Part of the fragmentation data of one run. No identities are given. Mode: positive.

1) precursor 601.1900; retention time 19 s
s 25-100%: 295.0855 601.1944
m 5-25%: 277.0775 439.1414 455.1091
w 0-5%: 136.8492 145.0336 169.0343 185.0299 285.7737 367.1143 452.4882 571.3965

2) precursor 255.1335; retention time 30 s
s 25-100%: 123.0917 196.0963 209.1284 255.1324
m 5-25%: 69.0339 70.0655 81.0337 83.0494 85.0280 97.0280 99.0435 101.0599 109.0752 111.0442 116.0700 129.0545 138.0553 140.0819 150.0903 156.0646 195.1130
w 0-5%: 55.0545

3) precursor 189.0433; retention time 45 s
s 25-100%: 162.0549 171.0330 189.0431
m 5-25%: 56.9653
w 0-5%: 71.8955 88.0218 90.0175 161.0955

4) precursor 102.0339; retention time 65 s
s 25-100%: 84.9598
m 5-25%: 56.9653 71.9521 97.0076
w 0-5%: 60.0449 74.0602 78.9972

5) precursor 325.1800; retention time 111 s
s 25-100%: 207.1128 325.1767
m 5-25%: 86.0966 308.9561

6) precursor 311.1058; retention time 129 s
s 25-100%: 211.0533 311.1068
m 5-25%: 101.0598 197.0889
w 0-5%: 90.9676 130.0870

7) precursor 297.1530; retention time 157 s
s 25-100%: 194.1150 232.9287 237.1211 250.9388 297.1531
m 5-25%: 83.0216 204.9334
w 0-5%: 158.9278

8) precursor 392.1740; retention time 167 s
s 25-100%: 229.1588 247.1692 293.1746
m 5-25%: 201.1639 211.1482 230.1632 257.1532 275.1647
w 0-5%: 83.8921 94.0898 149.0246 259.9361 279.0355 350.3139

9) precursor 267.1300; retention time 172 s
s 25-100%: 165.1025 203.0265 207.1008 207.1146 223.0343 225.1242 249.1134
m 5-25%: 115.8684 147.0808 161.0965 203.1079 251.0312

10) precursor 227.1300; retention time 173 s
s 25-100%: 51.0664 55.0548 75.0268 86.0967 107.0861 111.0440 121.1014 126.0552 135.1173 141.0549 145.1014 152.1068 163.1122

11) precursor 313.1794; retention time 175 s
s 25-100%: 189.1274 249.1638 267.1742 295.1700 313.1824
m 5-25%: 84.9599 111.0441 120.0807 125.0596 145.1007 175.1116 183.1167 192.9104 207.1176 209.1324 221.1338 234.1393 248.9005 250.1678 266.9110 277.1586
w 0-5%: 296.1723

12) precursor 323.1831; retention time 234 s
s 25-100%: 323.1837
m 5-25%: 67.0545 81.0700 85.9822 91.9117 93.0700 95.0860 97.1014 105.0707 119.0856 121.1017 171.1168 183.1184 185.1352 201.1642 202.0779 217.1221 259.1709 287.1636 305.1744

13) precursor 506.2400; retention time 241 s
s 25-100%: 465.2167 483.2269
m 5-25%: 84.9597 171.0918 401.2019 419.2109 437.2219 484.2306 501.2358
w 0-5%: 180.1018 215.0809 383.1915 389.1986 506.2449

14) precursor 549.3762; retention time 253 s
s 25-100%: 549.3818
m 5-25%: 193.0491 313.0417 380.0250 447.1022 531.3584
w 0-5%: 55.9191 79.9109 125.0803 160.8667 192.1614

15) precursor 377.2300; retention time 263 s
s 25-100%: 377.2263
m 5-25%: 81.0700 93.0698 95.0856 109.1013 113.0509 116.0703 135.1170 201.1252 228.7910 308.1867 359.2192

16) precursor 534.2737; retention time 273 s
s 25-100%: 411.2204 429.2303 447.2413 465.2529 511.2572
m 5-25%: 68.0299 493.2466 534.2817
w 0-5%: 59.9066 70.0206

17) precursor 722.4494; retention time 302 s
s 25-100%: 180.1020 305.1861 430.2701
m 5-25%: 168.1021 245.1663 661.4861
w 0-5%: 109.1060 148.1036 181.1068 287.1758 399.8317 419.1543 431.2767 588.0878

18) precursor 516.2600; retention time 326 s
s 25-100%: 429.2297 447.2419 465.2524
m 5-25%: 76.9129 90.0392 171.1596 186.0131 363.2508 376.4210 400.7076

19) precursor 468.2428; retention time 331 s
s 25-100%: 80.9481 184.0732 427.2160 445.2260
m 5-25%: 93.0696 159.1176 223.2800 433.2326
w 0-5%: 53.0497 67.0547

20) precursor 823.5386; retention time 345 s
s 25-100%: 413.2362 431.2478 449.2581
m 5-25%: 395.2276 432.2530 450.2576 467.2673
w 0-5%: 414.2409

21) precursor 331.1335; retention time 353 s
s 25-100%: 331.1342
m 5-25%: 64.9015 94.9809 203.1067

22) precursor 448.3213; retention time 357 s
s 25-100%: 75.0266 92.0529 430.3132
m 5-25%: 107.0859 174.0944 187.1483 269.1910 339.2695 395.2946 431.3177 448.3219
w 0-5%: 119.0859 121.1010 161.1319 175.0056 199.1475 201.1631 211.1476 227.1786 319.6586 413.3053 414.8217

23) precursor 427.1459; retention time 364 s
s 25-100%: 359.1595
m 5-25%: 149.0962 360.1625

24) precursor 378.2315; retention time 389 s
s 25-100%: 319.1952 337.2049 355.2155
m 5-25%: 320.1994
w 0-5%: 338.2098 356.2197

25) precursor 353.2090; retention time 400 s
s 25-100%: 353.2092
m 5-25%: 80.9480 90.9767 275.0548

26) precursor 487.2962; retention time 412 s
s 25-100%: 487.2966
w 0-5%: 352.2239

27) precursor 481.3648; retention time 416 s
s 25-100%: 345.2377
m 5-25%: 346.2407 441.3360

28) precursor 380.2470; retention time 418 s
s 25-100%: 321.2102 339.2211 357.2317
m 5-25%: 322.2146 340.2249
w 0-5%: 80.9483 339.1845

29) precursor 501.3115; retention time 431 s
s 25-100%: 143.8400 164.1080

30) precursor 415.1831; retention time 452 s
s 25-100%: 347.1964
m 5-25%: 64.9779 83.1004 85.1019 90.9770 94.0036 97.0653 348.2031 403.7205

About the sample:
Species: Rattus norvegicus
Mass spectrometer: Q Exactive
Preparation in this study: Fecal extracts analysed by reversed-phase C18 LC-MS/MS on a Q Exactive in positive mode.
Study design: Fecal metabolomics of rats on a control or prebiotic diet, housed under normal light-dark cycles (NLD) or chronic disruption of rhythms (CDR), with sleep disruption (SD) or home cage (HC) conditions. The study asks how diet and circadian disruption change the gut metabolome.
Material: feces
Treatment: prebiotic diet
Setting: chronic disruption of rhythms
Project: ONR Primary - Rat - fecal
